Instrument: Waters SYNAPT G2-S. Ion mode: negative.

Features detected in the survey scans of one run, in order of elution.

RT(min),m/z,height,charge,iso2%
5.91,722.828,2.5e2,-,-
5.91,276.949,2.3e2,-,-
5.91,230.956,2.1e2,-,-
5.91,300.903,2.1e2,-,-
5.92,586.857,8.4e2,1,-
5.92,137.025,5.0e2,-,-
5.92,256.913,2.2e2,-,-
5.94,175.960,5.7e2,-,-
5.94,210.949,2.7e2,-,-
5.94,246.920,2.2e2,-,-
5.96,290.951,3.6e2,-,-
5.96,160.923,3.2e2,-,-
5.96,216.945,2.3e2,-,-
5.96,529.793,2.2e2,-,-
5.98,660.860,4.2e2,-,-
5.98,352.919,3.2e2,-,-
5.99,144.046,4.0e2,-,-
5.99,226.966,2.5e2,-,-
5.99,420.905,2.1e2,-,-
6.03,654.845,4.5e2,-,-
6.03,251.091,3.0e2,-,-
6.03,160.976,3.0e2,-,-
6.03,252.937,2.6e2,-,-
6.03,303.233,2.5e2,-,-
6.04,199.097,4.1e2,-,-
6.04,262.928,3.6e2,-,-
6.04,724.875,2.1e2,-,-
6.07,460.873,3.3e2,-,-
6.07,254.907,3.3e2,-,-
6.07,398.903,3.1e2,-,-
6.09,292.891,3.8e2,-,-
6.09,170.945,3.4e2,-,-
6.09,178.051,2.8e2,-,-
6.09,358.875,2.6e2,-,-
6.09,602.863,2.4e2,-,-
6.09,368.889,2.4e2,-,-
6.11,392.885,3.9e2,-,-
6.11,261.134,3.8e2,-,-
6.11,114.990,3.3e2,-,-
6.11,521.912,3.0e2,-,-
6.11,388.911,2.8e2,-,-
6.11,562.896,2.7e2,-,-
6.11,276.948,2.5e2,-,-
6.11,159.893,2.2e2,-,-
6.11,317.880,2.1e2,-,-
6.12,592.874,5.2e2,-,-
6.12,209.095,3.1e2,-,-
6.12,324.898,2.4e2,-,-
6.14,724.871,2.7e2,-,-
6.14,311.934,2.6e2,-,-
6.14,210.905,2.6e2,-,-
6.14,181.975,2.5e2,-,-
6.14,692.831,2.4e2,-,-
6.16,271.061,6.4e2,1,-
6.16,466.858,3.6e2,-,-
6.16,320.925,3.1e2,-,-
6.18,318.974,3.9e2,-,-
6.18,256.236,2.1e2,-,-
6.18,160.976,2.1e2,-,-
6.18,416.897,2.1e2,-,-
6.19,324.992,1.3e3,-,-
6.19,257.004,6.0e2,-,-
6.19,502.897,3.6e2,-,-
6.19,297.613,2.3e2,-,-
6.19,250.965,2.2e2,-,-
6.21,160.040,3.1e2,-,-
6.21,214.914,2.8e2,-,-
6.23,351.252,4.3e2,-,-
6.23,534.876,3.7e2,-,-
6.23,366.925,3.1e2,-,-
6.23,104.954,2.8e2,-,-
6.23,596.846,2.6e2,-,-
6.23,184.950,2.5e2,-,-
6.23,176.960,2.4e2,-,-
6.23,322.914,2.2e2,-,-
6.23,578.869,2.1e2,-,-
6.26,308.915,2.5e2,-,-
6.27,256.910,4.5e2,-,-
6.27,208.961,3.8e2,-,-
6.27,368.891,2.4e2,-,-
6.29,379.922,3.9e2,-,-
6.29,728.847,3.6e2,-,-
6.29,360.974,2.3e2,-,-
6.29,347.220,2.1e2,-,-
6.31,345.054,1.5e3,-,-
6.31,125.097,1.5e3,-,-
6.31,413.041,1.2e3,-,-
6.31,481.029,6.0e2,-,-
6.31,339.037,4.2e2,-,-
6.31,549.013,4.0e2,-,-
6.31,398.898,3.7e2,-,-
6.31,240.929,3.3e2,-,-
6.31,254.916,2.9e2,-,-
6.32,169.087,2.9e2,-,-
6.32,322.906,2.8e2,-,-
6.32,397.858,2.2e2,-,-
6.34,171.103,1.1e3,-,-
6.34,239.090,8.1e2,-,-
6.34,301.034,5.0e2,-,-
6.34,792.860,2.2e2,-,-
